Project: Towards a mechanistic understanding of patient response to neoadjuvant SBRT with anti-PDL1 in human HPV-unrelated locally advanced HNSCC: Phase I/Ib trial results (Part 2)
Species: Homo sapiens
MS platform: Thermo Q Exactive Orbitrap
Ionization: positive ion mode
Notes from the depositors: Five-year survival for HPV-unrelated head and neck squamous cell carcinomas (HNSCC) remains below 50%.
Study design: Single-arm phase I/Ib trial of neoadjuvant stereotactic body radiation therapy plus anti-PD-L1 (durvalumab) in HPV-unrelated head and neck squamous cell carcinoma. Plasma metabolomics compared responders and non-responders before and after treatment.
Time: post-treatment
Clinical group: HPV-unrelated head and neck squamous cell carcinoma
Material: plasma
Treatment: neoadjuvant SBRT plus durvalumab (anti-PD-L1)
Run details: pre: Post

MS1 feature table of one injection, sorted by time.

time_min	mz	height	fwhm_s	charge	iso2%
0.04	97.040	3.2e4	8	-	-
0.06	95.044	2.7e4	2	-	-
0.06	146.081	2.7e4	2	-	-
0.06	128.971	2.5e4	2	-	-
0.07	142.961	2.3e4	2	-	-
0.07	181.122	2.2e4	1	-	-
0.07	315.079	3.0e4	4	-	-
0.07	202.012	2.6e4	6	-	-
0.07	137.079	2.3e4	5	-	-
0.08	183.029	3.7e4	29	-	-
0.08	230.982	2.7e4	10	-	-
0.09	99.014	9.3e4	5	-	-
0.10	173.984	4.5e4	27	-	-
0.10	316.927	3.6e4	6	-	-
0.10	185.153	3.5e4	4	-	-
0.10	153.938	3.4e4	3	-	-
0.10	177.956	3.2e4	15	-	-
0.10	291.951	3.2e4	28	-	-
0.10	237.945	3.1e4	6	-	-
0.10	172.985	2.9e4	5	-	-
0.10	166.999	2.8e4	3	-	-
0.10	107.019	2.6e4	3	-	-
0.10	314.854	2.6e4	4	-	-
0.10	98.955	2.4e4	5	-	-
0.11	187.931	3.5e4	7	-	-
0.11	119.014	3.3e4	4	-	-
0.11	113.518	2.9e4	5	-	-
0.11	139.112	2.9e4	9	-	-
0.11	181.993	2.8e4	7	-	-
0.11	126.955	2.6e4	4	-	-
0.11	87.004	2.4e4	4	-	-
0.12	235.092	3.1e4	6	-	-
0.12	191.956	3.1e4	10	-	-
0.12	174.112	3.0e4	7	-	-
0.12	175.985	3.0e4	3	-	-
0.12	176.958	3.0e4	4	-	-
0.12	221.994	2.9e4	6	-	-
0.12	133.097	2.8e4	2	-	-
0.12	187.096	2.8e4	5	-	-
0.12	94.065	2.3e4	1	-	-
0.13	213.185	2.2e4	4	-	-
0.14	112.520	1.3e5	3	-	-
0.14	160.986	3.7e4	6	-	-
0.14	86.084	2.6e4	3	-	-
0.15	187.096	3.1e4	10	-	-
0.15	110.009	2.8e4	7	-	-
0.16	173.081	3.3e4	12	-	-
0.17	204.967	3.2e4	4	-	-
0.17	208.039	3.2e4	5	-	-
0.17	315.929	3.1e4	6	-	-
0.17	118.028	3.0e4	7	-	-
0.17	151.937	2.7e4	3	-	-
0.17	184.018	2.6e4	4	-	-
0.17	195.138	2.6e4	7	-	-
0.17	215.016	2.3e4	1	-	-
0.18	163.970	3.7e4	30	-	-
0.18	193.999	3.5e4	2	-	-
0.18	144.043	3.2e4	23	-	-
0.18	136.062	2.8e4	4	-	-
0.18	85.078	2.6e4	10	-	-
0.18	181.122	2.5e4	3	-	-
0.18	112.519	1.3e5	2	-	-
0.18	99.014	8.1e4	6	-	-
0.18	102.536	2.9e4	4	-	-
0.19	153.948	3.7e4	21	-	-
0.19	195.088	2.3e4	4	-	-
0.20	243.070	2.8e4	2	-	-
0.20	174.112	2.6e4	4	-	-
0.21	110.522	1.1e5	3	-	-
0.21	187.931	4.0e4	22	-	-
0.21	153.938	2.7e4	3	-	-
0.21	144.024	2.8e4	3	-	-
0.22	142.962	2.9e4	9	-	-
0.22	119.014	2.8e4	4	-	-
0.22	146.961	2.6e4	4	-	-
0.22	125.060	2.5e4	3	-	-
0.22	112.520	1.5e5	12	-	-
0.22	128.971	3.1e4	4	-	-
0.22	122.096	2.3e4	3	-	-
0.23	307.914	2.3e4	3	-	-
0.24	241.216	3.0e4	8	-	-
0.24	99.014	8.4e4	2	-	-
0.25	137.096	2.8e4	8	-	-
0.25	126.091	2.7e4	3	-	-
0.26	192.967	3.1e4	7	-	-
0.26	151.937	3.0e4	5	-	-
0.26	166.943	2.9e4	3	-	-
0.26	291.890	2.8e4	4	-	-
0.26	129.066	2.7e4	5	-	-
0.26	157.097	2.7e4	4	-	-
0.26	102.536	2.3e4	4	-	-
0.27	99.014	6.4e4	4	-	-
0.27	133.097	3.3e4	18	-	-
0.27	161.128	2.8e4	4	-	-
0.27	133.927	2.8e4	2	-	-
0.27	125.060	2.6e4	4	-	-
0.27	202.012	2.5e4	6	-	-
0.27	97.065	2.4e4	5	-	-
0.27	110.522	8.6e4	3	-	-
0.27	168.123	3.0e4	13	-	-
0.27	94.065	3.0e4	10	-	-
0.27	127.087	2.7e4	7	-	-
0.27	126.055	2.3e4	5	-	-
0.28	158.081	3.9e4	28	-	-
0.28	153.033	3.3e4	17	-	-
0.28	137.923	3.2e4	3	-	-
0.28	166.999	3.2e4	10	-	-
0.28	97.040	3.1e4	12	-	-
0.28	223.096	3.0e4	8	-	-
0.28	144.024	3.0e4	2	-	-
0.28	166.004	2.8e4	3	-	-
0.28	243.070	2.8e4	6	-	-
0.28	88.004	3.0e4	7	-	-
0.31	86.084	3.0e4	8	-	-
0.31	156.997	2.4e4	3	-	-
0.31	193.999	3.0e4	8	-	-
0.31	126.955	2.8e4	9	-	-
0.31	159.965	2.5e4	4	-	-
0.32	79.996	3.4e4	4	-	-
0.33	144.989	3.3e4	12	-	-
0.33	137.079	3.1e4	22	-	-
0.33	118.527	3.1e4	4	-	-
0.33	176.958	3.0e4	5	-	-
0.33	195.088	2.8e4	3	-	-
0.33	185.153	2.8e4	16	-	-
0.33	176.983	2.4e4	7	-	-
0.33	132.035	5.8e4	3	-	-
0.33	208.039	3.8e4	5	-	-
0.33	138.480	3.7e4	16	-	-
0.33	112.076	3.0e4	18	-	-
0.33	181.993	2.9e4	8	-	-
0.33	206.988	2.4e4	4	-	-
0.33	110.009	2.4e4	9	-	-
0.35	173.081	3.7e4	16	-	-
0.35	102.066	3.4e4	10	-	-
0.35	363.036	3.3e4	4	-	-
0.35	228.232	3.2e4	13	-	-
0.35	276.896	2.9e4	6	-	-
0.35	308.887	2.8e4	3	-	-
0.35	192.967	2.7e4	6	-	-
0.35	98.955	2.5e4	10	-	-
0.35	180.950	3.0e4	3	-	-
0.35	199.180	2.9e4	13	-	-
0.35	91.507	2.5e4	6	-	-
0.36	177.956	2.9e4	3	-	-
0.36	123.080	2.6e4	10	-	-
0.36	144.024	2.5e4	3	-	-
0.36	126.091	2.4e4	4	-	-
0.36	87.004	2.6e4	6	-	-
0.37	315.929	2.7e4	3	-	-
0.38	129.052	4.1e4	27	-	-
0.38	234.133	3.6e4	28	-	-
0.38	132.066	3.0e4	7	-	-
0.38	166.943	2.9e4	11	-	-
0.38	291.890	2.8e4	7	-	-
0.38	138.055	2.4e4	2	-	-
0.38	99.014	7.4e4	5	-	-
0.39	155.003	3.8e4	20	-	-
0.39	227.200	3.2e4	14	-	-
0.39	230.982	3.3e4	3	-	-
0.39	129.066	2.9e4	9	-	-
0.39	176.958	2.7e4	3	-	-
0.40	125.060	2.5e4	7	-	-
0.40	107.019	3.6e4	3	-	-
0.41	209.153	2.8e4	4	-	-
0.41	135.927	2.6e4	3	-	-
0.42	193.999	4.4e4	7	-	-
0.42	153.938	4.3e4	5	-	-
0.42	97.040	3.6e4	8	-	-
0.42	326.879	3.5e4	2	-	-
0.42	139.112	3.5e4	10	-	-
0.42	170.949	3.5e4	13	-	-
0.42	221.994	3.4e4	12	-	-
0.42	202.996	3.3e4	32	-	-
0.42	96.961	3.3e4	26	-	-
0.42	136.062	2.9e4	16	-	-
0.42	213.185	2.9e4	9	-	-
0.42	204.967	2.9e4	19	-	-
0.42	181.993	2.8e4	4	-	-
0.42	202.012	2.5e4	5	-	-
0.42	166.004	2.4e4	4	-	-
0.42	195.088	2.4e4	3	-	-
0.42	288.866	3.1e4	3	-	-
0.42	195.138	3.0e4	8	-	-
0.42	191.956	2.9e4	9	-	-
0.42	171.138	2.6e4	9	-	-
0.43	99.014	5.7e4	3	-	-
0.43	241.216	3.1e4	16	-	-
0.43	354.041	3.0e4	9	-	-
0.43	85.028	2.5e4	7	-	-
0.43	112.520	1.4e5	6	-	-
0.43	187.981	3.6e4	12	-	-
0.43	225.075	3.4e4	10	-	-
0.43	132.048	3.3e4	11	-	-
0.43	88.004	3.3e4	2	-	-
0.43	153.127	3.1e4	17	-	-
0.43	110.060	2.9e4	7	-	-
0.44	177.956	3.5e4	9	-	-
0.44	351.012	3.4e4	12	-	-
0.44	159.006	2.8e4	6	-	-
0.44	151.075	2.7e4	10	-	-
0.45	87.080	2.2e4	3	-	-
0.46	291.890	3.2e4	4	-	-
0.46	172.985	3.0e4	8	-	-
0.46	85.078	2.9e4	2	-	-
0.47	198.978	3.3e4	15	-	-
0.47	176.983	3.1e4	10	-	-
0.47	157.122	2.7e4	7	-	-
0.47	252.943	2.4e4	5	-	-
0.47	91.050	2.3e4	5	-	-
0.47	137.096	2.2e4	3	-	-
0.48	126.091	3.2e4	4	-	-
0.48	97.065	2.4e4	4	-	-
0.48	126.055	2.7e4	12	-	-
0.49	102.066	3.1e4	7	-	-
0.49	168.123	3.0e4	5	-	-
0.49	86.084	2.6e4	6	-	-
0.49	317.899	2.4e4	3	-	-
0.50	102.013	1.1e5	9	-	-
0.50	69.994	2.8e4	5	-	-
0.50	223.096	2.4e4	4	-	-
0.50	173.117	2.9e4	8	-	-
0.50	115.039	2.2e4	4	-	-
0.51	112.520	1.3e5	6	-	-
0.51	292.913	3.1e4	5	-	-
0.51	127.087	3.1e4	8	-	-
0.51	322.887	3.0e4	8	-	-
0.51	173.984	2.9e4	3	-	-
0.51	237.020	2.7e4	5	-	-
0.51	133.097	2.6e4	4	-	-
0.51	119.014	2.5e4	5	-	-
0.52	315.929	3.1e4	2	-	-
0.52	138.055	2.3e4	3	-	-
0.53	99.014	7.1e4	5	-	-
0.53	139.112	3.8e4	4	-	-
0.53	146.081	3.5e4	22	-	-
0.53	326.880	3.4e4	3	-	-
0.53	125.060	3.2e4	3	-	-
0.53	118.527	3.1e4	6	-	-
0.53	171.138	2.7e4	2	-	-
0.53	202.012	2.6e4	4	-	-
0.54	185.154	2.5e4	2	-	-
0.54	143.107	3.4e4	24	-	-
0.55	121.966	4.0e4	26	-	-
0.55	142.961	2.6e4	4	-	-
0.56	167.963	4.0e5	2	-	-
0.56	180.950	2.5e5	1	-	-
0.56	182.947	2.4e5	1	-	-
0.56	110.522	1.1e5	6	-	-
0.56	153.948	4.0e5	2	-	-
0.56	124.040	3.9e5	2	-	-
0.56	89.507	3.3e5	2	-	-
0.56	169.960	2.0e5	1	1	88
0.56	99.014	9.5e4	2	-	-
0.57	273.916	4.0e5	3	-	-
0.57	156.984	3.6e5	3	-	-
0.57	375.873	2.7e5	1	-	-
0.57	312.942	2.6e5	1	-	-
0.57	314.943	2.6e5	3	-	-
0.57	404.872	2.3e5	2	-	-
0.57	263.925	2.2e5	3	-	-
0.57	216.018	2.2e5	3	-	-
0.57	198.010	1.8e5	3	-	-
0.57	305.912	1.8e5	2	-	-
0.57	403.874	1.3e5	2	-	-
0.57	297.956	1.3e5	2	-	-
0.57	251.929	1.3e5	2	-	-
0.57	274.950	1.2e5	2	-	-
0.57	158.981	1.2e5	2	-	-
0.57	275.912	1.1e5	2	-	-
0.57	222.899	1.1e5	2	-	-
0.57	256.929	9.9e4	2	-	-
0.57	115.028	9.9e4	2	-	-
0.57	136.062	1.1e5	2	-	-
0.58	316.938	9.1e4	2	-	-
0.58	229.938	2.3e5	3	-	-
0.58	117.990	2.0e5	2	-	-
0.58	279.924	1.9e5	3	-	-
0.58	263.946	1.4e5	2	-	-
0.58	233.888	7.0e4	2	-	-
0.59	254.986	2.2e5	2	-	-
0.59	298.966	2.1e5	3	-	-
0.59	147.516	4.0e5	3	-	-
0.59	442.878	3.5e5	2	1	-
0.59	218.983	3.1e5	2	-	-
0.59	143.004	3.1e5	3	-	-
0.59	325.951	2.7e5	2	-	-
0.59	272.961	2.6e5	3	-	-
0.59	225.986	2.4e5	2	-	-
0.59	247.948	2.3e5	3	-	-
0.59	394.973	2.3e5	2	-	-
0.59	243.959	2.2e5	2	-	-
0.59	309.974	2.2e5	1	-	-
0.59	258.936	2.0e5	2	-	-
0.59	359.895	2.0e5	2	-	-
0.59	256.983	1.8e5	2	-	-
0.59	86.992	1.8e5	2	-	-
0.59	330.930	1.7e5	2	-	-
0.59	72.028	1.7e5	3	-	-
0.59	371.957	1.4e5	2	-	-
0.59	276.947	1.4e5	3	-	-
0.59	231.935	1.4e5	2	-	-
0.59	387.934	1.2e5	2	-	-
0.59	398.905	1.2e5	2	-	-
0.59	92.541	1.0e5	3	-	-
0.60	328.897	3.9e5	3	-	-
0.60	346.908	3.8e5	3	-	-
0.60	170.066	3.7e5	3	-	-
0.60	84.038	3.6e5	3	-	-
0.60	499.882	3.4e5	2	-	-
0.60	156.014	3.1e5	2	-	-
0.60	142.052	3.1e5	3	-	-
0.60	299.970	2.8e5	2	-	-
0.60	292.925	2.7e5	3	-	-
0.60	483.905	2.5e5	2	-	-
0.60	138.511	2.5e5	2	-	-
0.60	101.053	2.5e5	2	-	-
0.60	159.017	2.4e5	3	-	-
0.60	186.019	2.4e5	3	-	-
0.60	300.963	2.4e5	3	-	-
0.60	142.035	2.3e5	2	-	-
0.60	171.043	2.1e5	3	-	-
0.60	159.024	2.1e5	1	-	-
0.60	89.545	2.0e5	3	-	-
0.60	184.003	2.0e5	3	-	-
0.60	136.008	2.0e5	2	-	-
0.60	247.912	1.6e5	3	-	-
0.60	142.071	1.6e5	2	-	-
0.60	88.953	1.3e5	3	-	-
0.60	68.982	1.3e5	3	-	-
0.60	174.991	1.3e5	3	-	-
0.60	236.958	9.9e4	2	-	-
0.60	244.085	9.6e4	2	-	-
0.60	362.885	3.6e5	3	-	-
0.60	186.044	3.6e5	3	-	-
0.60	426.928	3.6e5	2	-	-
0.60	115.087	2.9e5	3	-	-
0.60	588.812	2.6e5	2	-	-
0.60	312.934	2.4e5	2	-	-
0.60	126.983	2.3e5	3	-	-
0.60	158.012	2.2e5	2	-	-
0.60	91.528	2.2e5	3	-	-
0.60	377.913	2.0e5	1	-	-
0.60	333.447	1.9e5	1	-	-
0.60	70.511	1.8e5	2	-	-
0.60	157.028	1.8e5	3	-	-
0.60	146.500	1.8e5	2	-	-
0.60	515.860	1.7e5	3	-	-
0.60	389.894	1.7e5	3	-	-
0.60	92.024	1.7e5	3	-	-
0.60	80.988	1.6e5	3	-	-
0.60	158.049	1.6e5	3	-	-
0.60	88.528	1.5e5	3	-	-
0.60	124.544	1.5e5	1	-	-
0.60	134.991	1.5e5	3	-	-
0.60	74.975	1.5e5	1	-	-
0.60	175.003	1.4e5	3	-	-
0.60	212.032	1.2e5	3	-	-
0.61	93.015	3.8e5	2	-	-
0.61	300.915	3.4e5	2	-	-
0.61	106.029	3.2e5	2	-	-
0.61	542.820	3.2e5	1	-	-
0.61	453.888	3.1e5	2	-	-
0.61	143.011	3.0e5	3	-	-
0.61	101.528	2.9e5	2	-	-
0.61	104.532	2.8e5	2	-	-
0.61	103.532	2.5e5	2	-	-
0.61	253.047	2.3e5	2	-	-
0.61	177.996	2.2e5	2	-	-
0.61	113.035	2.1e5	3	-	-
0.61	93.024	1.9e5	3	-	-
0.61	236.921	1.4e5	3	-	-
0.61	218.910	1.3e5	3	-	-
0.61	106.023	1.1e5	3	-	-
0.61	96.526	8.0e4	4	-	-
0.61	502.840	4.0e5	2	-	-
0.61	81.014	3.1e5	4	-	-
0.61	111.549	2.7e5	2	-	-
0.61	321.034	2.0e5	2	-	-
0.61	80.016	1.8e5	2	-	-
0.61	168.921	1.7e5	1	-	-
0.62	261.961	3.9e5	2	-	-
0.62	706.802	3.7e5	1	-	-
0.62	538.876	3.5e5	2	-	-
0.62	570.828	3.5e5	2	-	-
0.62	638.815	3.3e5	1	-	-
0.62	774.790	1.8e5	1	-	-
0.62	389.021	1.6e5	1	-	-
0.63	476.906	3.9e5	2	-	-
0.63	916.782	3.5e5	1	-	-
0.63	524.831	3.2e5	1	-	-
0.63	592.819	3.1e5	2	-	-
0.63	544.894	2.9e5	2	-	-
0.63	900.808	2.8e5	1	-	-
0.63	660.806	2.7e5	1	-	-
0.63	388.857	2.2e5	1	-	-
0.63	612.881	2.0e5	1	-	-
0.63	173.078	1.7e5	4	-	-
0.63	245.048	1.3e5	1	-	-
0.63	239.089	1.3e5	2	-	-
